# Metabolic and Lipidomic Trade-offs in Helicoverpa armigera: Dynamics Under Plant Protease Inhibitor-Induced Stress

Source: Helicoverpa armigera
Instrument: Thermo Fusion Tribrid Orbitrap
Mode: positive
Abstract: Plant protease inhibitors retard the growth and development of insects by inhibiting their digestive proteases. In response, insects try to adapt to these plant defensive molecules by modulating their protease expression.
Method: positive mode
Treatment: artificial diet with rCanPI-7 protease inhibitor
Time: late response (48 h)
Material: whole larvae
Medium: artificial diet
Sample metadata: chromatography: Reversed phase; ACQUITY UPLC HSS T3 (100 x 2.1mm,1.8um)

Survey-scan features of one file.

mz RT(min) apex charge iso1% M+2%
524.391 4.77 9.5e4 - - -
655.417 4.77 9.3e4 1 47 -
355.366 4.77 8.3e4 - - -
1030.630 4.77 4.8e4 - - -
818.298 4.77 4.7e4 - - -
322.269 4.77 4.4e4 - - -
776.568 4.77 4.4e4 - - -
360.308 4.80 1.1e6 1 25 3
353.206 4.80 6.1e5 1 19 7
332.277 4.80 5.7e5 1 18 -
301.235 4.80 4.7e5 1 19 -
241.178 4.80 4.1e5 1 17 -
651.477 4.80 1.5e5 1 43 -
821.513 4.80 1.1e5 1 50 42
370.402 4.80 5.9e4 - - -
604.308 4.80 5.8e4 - - -
524.344 4.83 1.4e5 - - -
359.288 4.83 1.2e5 1 23 -
346.293 4.83 9.8e4 - - -
750.311 4.83 6.3e4 1 36 -
335.340 4.83 6.2e4 - - -
506.357 4.83 6.0e4 - - -
511.826 4.83 5.2e4 - - -
834.609 4.83 4.9e4 1 41 -
599.376 4.83 4.7e4 - - -
524.338 4.83 4.6e4 - - -
688.516 4.86 9.4e4 1 33 -
1163.694 4.86 8.1e4 1 110 43
1082.604 4.86 5.0e4 - - -
681.338 4.89 3.8e5 1 42 -
973.527 4.89 2.8e5 1 60 -
404.324 4.89 1.0e5 - - -
430.386 4.89 9.8e4 - - -
698.389 4.89 6.1e4 - - -
682.359 4.92 1.1e6 1 41 10
702.490 4.92 6.3e5 1 42 14
675.257 4.92 2.3e5 1 29 -
968.572 4.92 2.1e5 1 47 13
668.343 4.92 8.8e4 1 52 -
688.474 4.92 7.5e4 - - -
537.330 4.92 4.8e4 - - -
701.469 4.95 4.0e5 1 41 -
657.432 4.95 3.9e5 1 40 -
836.537 4.95 2.8e5 1 40 13
834.521 4.95 2.8e5 1 47 -
852.531 4.95 2.5e5 1 55 -
562.323 4.95 1.7e5 - - -
615.340 4.95 1.2e5 - - -
868.526 4.95 1.1e5 - - -
661.461 4.95 8.1e4 - - -
663.477 4.95 7.9e4 1 47 -
476.370 4.95 7.7e4 1 39 -
545.308 4.95 7.2e4 - - -
1138.607 4.95 5.4e4 - - -
581.377 4.95 5.3e4 - - -
804.600 4.95 5.1e4 - - -
407.397 4.95 5.0e4 - - -
601.468 4.95 5.0e4 - - -
533.839 4.95 4.6e4 - - -
317.204 4.95 4.5e4 - - -
812.539 4.98 9.5e5 1 49 -
747.401 4.98 6.9e5 1 46 13
814.555 4.98 6.6e5 1 44 14
829.537 4.98 3.4e5 - - -
727.270 4.98 3.2e5 1 29 -
656.506 4.98 1.3e5 1 42 -
721.532 4.98 1.0e5 1 40 -
311.183 4.98 8.3e4 - - -
575.255 4.98 8.2e4 - - -
642.491 4.98 7.6e4 - - -
427.386 4.98 7.4e4 - - -
674.424 4.98 7.0e4 - - -
629.499 4.98 6.9e4 - - -
1083.725 4.98 6.7e4 - - -
492.881 4.98 6.5e4 - - -
768.476 4.98 6.4e4 1 47 -
654.295 4.98 5.2e4 - - -
543.321 4.98 5.0e4 - - -
669.428 4.98 4.4e4 - - -
422.345 5.01 4.7e5 1 23 -
413.334 5.01 3.7e5 1 26 -
544.334 5.01 3.0e5 1 27 -
256.262 5.01 2.5e5 1 20 -
626.496 5.01 2.0e5 1 44 -
445.251 5.01 2.0e5 1 32 -
505.324 5.01 1.5e5 1 15 -
435.316 5.01 1.4e5 1 26 -
450.352 5.01 9.9e4 1 28 -
424.894 5.01 8.7e4 - - -
770.492 5.01 8.0e4 1 44 -
743.514 5.01 7.0e4 1 49 -
457.298 5.01 6.7e4 - - -
518.320 5.01 6.2e4 - - -
794.529 5.01 6.0e4 1 60 -
633.456 5.01 4.4e4 - - -
387.308 5.05 1.0e6 1 22 -
443.274 5.05 3.9e5 1 23 7
288.920 5.05 2.9e5 - - -
405.318 5.05 2.8e5 - - -
495.287 5.05 1.9e5 - - -
380.313 5.05 5.5e4 - - -
786.487 5.05 5.0e4 1 47 -
572.365 5.08 9.1e5 1 31 5
828.534 5.08 6.5e5 - - -
584.470 5.08 2.1e5 - - -
650.435 5.08 1.1e5 1 44 -
647.446 5.08 9.9e4 - - -
483.271 5.08 9.9e4 1 25 -
651.417 5.08 7.6e4 1 41 -
566.885 5.08 5.6e4 - - -
450.376 5.08 4.8e4 - - -
643.415 5.08 4.8e4 1 41 -
284.256 5.08 4.4e4 - - -
810.523 5.11 4.8e5 1 53 -
542.318 5.11 2.1e5 - - -
653.433 5.11 1.7e5 1 41 -
850.515 5.11 1.7e5 1 50 -
761.480 5.11 1.1e5 1 57 -
783.462 5.11 9.7e4 1 48 -
640.352 5.11 7.6e4 1 38 -
613.440 5.11 7.6e4 - - -
675.416 5.11 5.8e4 - - -
627.419 5.11 5.7e4 1 45 -
719.516 5.11 5.5e4 - - -
516.296 5.11 4.9e4 - - -
574.451 5.11 4.3e4 - - -
372.345 5.14 5.8e5 1 24 -
631.451 5.14 4.4e5 1 41 -
348.285 5.14 1.7e5 1 28 -
672.522 5.14 1.6e5 - - -
484.302 5.14 6.8e4 - - -
394.326 5.14 6.4e4 - - -
326.303 5.17 8.7e5 1 21 -
614.337 5.17 3.6e5 - - -
540.444 5.17 2.7e5 1 31 -
504.303 5.17 1.6e5 1 17 -
645.430 5.17 1.4e5 1 40 -
508.336 5.17 1.3e5 1 25 -
832.505 5.17 1.2e5 1 46 -
790.584 5.17 8.3e4 - - -
524.391 5.17 8.2e4 - - -
821.444 5.17 6.8e4 - - -
800.332 5.17 4.6e4 - - -
854.547 5.17 4.5e4 1 67 -
567.398 5.17 4.3e4 - - -
482.321 5.20 9.1e5 1 25 -
356.350 5.20 2.6e5 1 22 -
337.271 5.20 2.1e5 1 23 -
746.558 5.20 1.1e5 - - -
682.324 5.20 1.0e5 - - -
526.284 5.20 8.7e4 - - -
563.262 5.20 8.6e4 1 40 -
698.433 5.20 6.3e4 1 46 -
563.327 5.20 5.4e4 - - -
617.341 5.23 9.1e5 1 37 5
454.386 5.23 3.6e5 1 29 -
669.355 5.23 2.1e5 1 45 -
623.423 5.23 1.2e5 1 34 -
703.536 5.23 5.6e4 - - -
496.418 5.26 3.0e5 1 30 -
624.443 5.26 2.0e5 1 38 -
374.360 5.26 1.3e5 1 23 -
386.360 5.26 1.0e5 1 26 -
339.302 5.26 7.8e4 - - -
676.451 5.29 2.3e5 1 41 -
357.313 5.29 1.2e5 1 31 -
747.561 5.29 5.2e4 - - -
563.345 5.35 1.0e6 1 30 4
541.364 5.35 4.4e5 1 27 -
411.301 5.35 1.8e5 1 28 -
472.433 5.35 1.3e5 1 27 -
299.256 5.38 4.4e5 1 20 -
330.298 5.38 2.7e5 1 19 -
452.392 5.38 2.7e5 1 26 -
341.303 5.38 2.0e5 - - -
416.371 5.38 8.1e4 - - -
472.397 5.38 7.4e4 - - -
340.355 5.38 5.6e4 - - -
579.319 5.38 5.1e4 - - -
575.316 5.38 4.8e4 - - -
335.253 5.41 6.8e5 1 20 -
538.383 5.41 1.6e5 - - -
358.329 5.41 1.4e5 1 24 -
565.310 5.41 1.2e5 1 33 -
703.472 5.41 9.0e4 1 48 -
687.477 5.41 7.8e4 - - -
395.240 5.41 6.5e4 - - -
370.402 5.41 5.0e4 - - -
253.251 5.41 5.0e4 - - -
351.227 5.44 5.7e4 - - -
484.433 5.44 4.8e4 - - -
435.248 5.47 1.9e5 1 22 -
702.532 5.47 1.4e5 - - -
408.366 5.47 1.4e5 1 28 -
487.261 5.47 9.2e4 - - -
391.339 5.47 8.9e4 - - -
685.461 5.47 6.4e4 1 49 -
314.303 5.47 5.7e4 - - -
442.386 5.50 2.0e5 1 27 -
414.319 5.50 1.1e5 - - -
643.289 5.50 5.8e4 1 44 -
419.274 5.53 8.1e5 1 25 -
455.310 5.53 4.5e5 1 29 -
354.334 5.53 2.6e5 1 26 -
621.307 5.53 2.5e5 1 38 -
376.316 5.53 2.4e5 1 25 -
450.355 5.53 1.2e5 1 27 -
638.333 5.53 7.0e4 1 38 -
681.394 5.53 5.0e4 - - -
740.482 5.53 4.3e4 1 57 -
683.539 5.56 6.5e5 1 42 11
450.389 5.56 2.9e5 1 28 -
369.238 5.56 1.7e5 - - -
816.571 5.56 1.2e5 - - -
698.516 5.56 8.3e4 1 41 -
716.469 5.56 7.7e4 - - -
505.203 5.56 7.5e4 - - -
686.569 5.56 5.6e4 - - -
978.622 5.56 5.5e4 1 41 -
682.521 5.56 4.7e4 - - -
415.234 5.60 2.3e5 - - -
745.509 5.60 2.0e5 1 43 -
483.221 5.60 2.0e5 1 25 -
848.560 5.60 1.6e5 1 54 -
336.324 5.60 1.4e5 1 30 -
551.208 5.60 1.0e5 - - -
622.464 5.60 8.0e4 - - -
681.480 5.60 4.8e4 - - -
709.555 5.63 8.3e5 1 46 12
331.282 5.63 4.2e5 1 22 -
832.565 5.63 3.0e5 1 56 -
395.253 5.63 1.4e5 - - -
262.886 5.63 5.0e4 - - -
348.308 5.63 4.9e4 - - -
398.433 5.63 4.7e4 - - -
735.570 5.66 3.7e5 1 47 12
596.376 5.66 2.5e5 1 38 -
771.525 5.66 1.4e5 1 50 -
601.331 5.66 1.3e5 1 31 -
696.500 5.66 5.7e4 - - -
712.584 5.66 4.3e4 - - -
357.297 5.69 3.5e5 1 21 -
339.287 5.69 2.6e5 - - -
386.324 5.69 1.1e5 - - -
394.329 5.69 1.0e5 - - -
354.298 5.69 9.2e4 - - -
797.541 5.69 4.7e4 - - -
342.306 5.69 4.6e4 - - -
295.261 5.72 1.1e6 1 25 -
263.235 5.72 8.2e5 1 19 -
425.338 5.72 4.4e5 1 35 -
281.246 5.72 3.8e5 1 20 -
515.370 5.72 2.1e5 1 31 -
381.276 5.72 1.1e5 - - -
341.245 5.72 9.5e4 - - -
265.251 5.72 9.5e4 - - -
327.230 5.72 9.4e4 - - -
289.214 5.72 8.8e4 - - -
627.321 5.72 8.7e4 - - -
329.245 5.72 7.9e4 - - -
437.321 5.72 7.9e4 - - -
472.376 5.72 7.4e4 - - -
287.199 5.72 7.1e4 - - -
367.261 5.72 5.5e4 - - -
225.147 5.75 5.4e5 1 13 -
373.307 5.75 3.5e5 1 29 -
419.328 5.75 2.8e5 1 38 -
355.261 5.75 1.9e5 1 23 -
357.276 5.75 1.6e5 1 27 -
409.344 5.75 1.4e5 1 33 -
546.412 5.75 1.4e5 - - -
497.359 5.75 1.3e5 1 34 -
369.276 5.75 1.3e5 - - -
411.323 5.75 1.3e5 1 29 -
554.438 5.75 1.2e5 1 40 -
343.261 5.75 1.1e5 - - -
445.365 5.75 1.0e5 - - -
834.579 5.75 9.1e4 - - -
303.230 5.75 8.8e4 - - -
275.199 5.75 8.6e4 - - -
353.339 5.75 6.4e4 - - -
391.333 5.75 6.3e4 - - -
315.230 5.75 5.9e4 - - -
301.214 5.75 5.7e4 - - -
485.357 5.75 5.2e4 - - -
467.276 5.78 2.2e5 1 33 -
509.236 5.78 9.4e4 - - -
680.505 5.78 6.5e4 - - -
543.329 5.78 6.2e4 - - -
673.525 5.78 6.0e4 - - -
577.224 5.78 4.5e4 - - -
559.333 5.81 3.1e5 1 35 -
538.382 5.81 2.0e5 1 28 -
421.251 5.81 1.7e5 1 21 -
319.188 5.81 1.7e5 - - -
489.258 5.81 1.7e5 - - -
723.548 5.81 1.6e5 1 49 -
607.453 5.81 8.7e4 - - -
688.401 5.81 8.0e4 - - -
770.492 5.81 7.0e4 - - -
284.868 5.81 6.7e4 - - -
491.381 5.81 6.0e4 - - -
347.313 5.81 5.5e4 - - -
553.325 5.84 5.0e5 1 39 -
559.407 5.84 3.5e5 1 43 -
441.250 5.84 1.8e5 1 27 -
631.452 5.84 1.8e5 - - -
549.315 5.84 1.1e5 - - -
745.530 5.84 1.0e5 - - -
591.140 5.84 4.5e4 - - -
629.435 5.87 5.0e5 1 43 -
640.474 5.87 2.6e5 1 43 -
308.293 5.87 2.3e5 1 21 -
633.467 5.87 1.4e5 1 38 -
593.474 5.87 1.1e5 - - -
716.547 5.87 1.0e5 - - -
1189.632 5.87 9.8e4 3 209 -
544.334 5.87 9.1e4 - - -
743.556 5.87 8.8e4 - - -
500.407 5.87 8.5e4 - - -
645.430 5.87 8.3e4 1 56 -
609.469 5.87 5.9e4 - - -
1195.306 5.87 5.3e4 3 173 -
1197.962 5.87 5.1e4 - - -
876.797 5.87 4.5e4 - - -
465.370 5.91 6.7e5 1 33 -
395.365 5.91 6.2e5 1 30 -
1023.756 5.91 6.2e5 1 66 23
423.376 5.91 3.6e5 1 35 -
423.346 5.91 3.5e5 1 29 -
327.302 5.91 3.3e5 1 25 -
299.235 5.91 3.1e5 1 24 -
313.250 5.91 3.1e5 1 22 -
327.266 5.91 2.9e5 1 25 -
229.193 5.91 2.8e5 - - -
379.333 5.91 2.7e5 1 35 -
309.255 5.91 2.5e5 1 22 -
1184.635 5.91 2.4e5 1 45 -
231.209 5.91 2.4e5 - - -
541.343 5.91 2.4e5 1 45 -
259.240 5.91 2.0e5 - - -
589.443 5.91 1.6e5 1 37 -
245.225 5.91 1.5e5 - - -
335.271 5.91 1.5e5 - - -
315.266 5.91 1.4e5 - - -
259.204 5.91 1.4e5 - - -
359.292 5.91 1.4e5 - - -
458.396 5.91 1.3e5 - - -
261.219 5.91 1.3e5 - - -
241.193 5.91 1.2e5 - - -
363.302 5.91 1.1e5 - - -
359.328 5.91 1.1e5 - - -
524.399 5.91 9.3e4 - - -
299.271 5.91 9.2e4 - - -
806.549 5.91 8.8e4 1 73 -
383.328 5.91 7.9e4 - - -
298.272 5.91 7.8e4 - - -
351.302 5.91 7.5e4 - - -
381.313 5.91 7.4e4 - - -
405.333 5.91 7.3e4 - - -
340.290 5.91 6.9e4 - - -
321.255 5.91 6.8e4 - - -
455.166 5.91 6.0e4 - - -
233.188 5.91 5.6e4 - - -
374.324 5.91 5.2e4 - - -
1197.628 5.91 5.0e4 - - -
790.519 5.91 4.6e4 - - -
489.354 5.91 4.4e4 - - -
874.780 5.91 4.3e4 - - -
325.287 5.94 8.6e5 1 23 -
257.225 5.94 7.8e5 1 18 -
337.287 5.94 6.7e5 1 30 -
271.240 5.94 5.9e5 1 23 -
341.281 5.94 5.8e5 1 27 -
355.297 5.94 5.6e5 1 26 -
393.349 5.94 5.1e5 1 34 -
269.224 5.94 4.9e5 1 28 -
283.240 5.94 4.7e5 1 24 -
255.209 5.94 4.3e5 1 22 -
411.359 5.94 4.1e5 1 32 -
365.318 5.94 3.7e5 1 27 -
367.297 5.94 3.5e5 1 24 -
295.240 5.94 3.4e5 1 22 -
323.271 5.94 3.4e5 1 32 -
297.256 5.94 3.3e5 1 31 -
349.287 5.94 3.2e5 1 24 -
287.235 5.94 3.2e5 1 16 -
281.224 5.94 3.0e5 - - -
341.318 5.94 3.0e5 1 30 -
447.266 5.94 3.0e5 1 22 -
353.318 5.94 3.0e5 1 27 -
591.360 5.94 2.8e5 1 40 -
301.250 5.94 2.7e5 - - -
311.271 5.94 2.6e5 - - -
559.443 5.94 2.6e5 1 18 -
275.235 5.94 2.6e5 - - -
267.209 5.94 2.3e5 - - -
367.354 5.94 2.2e5 1 23 -
343.297 5.94 2.1e5 1 22 -
339.302 5.94 2.0e5 1 25 -
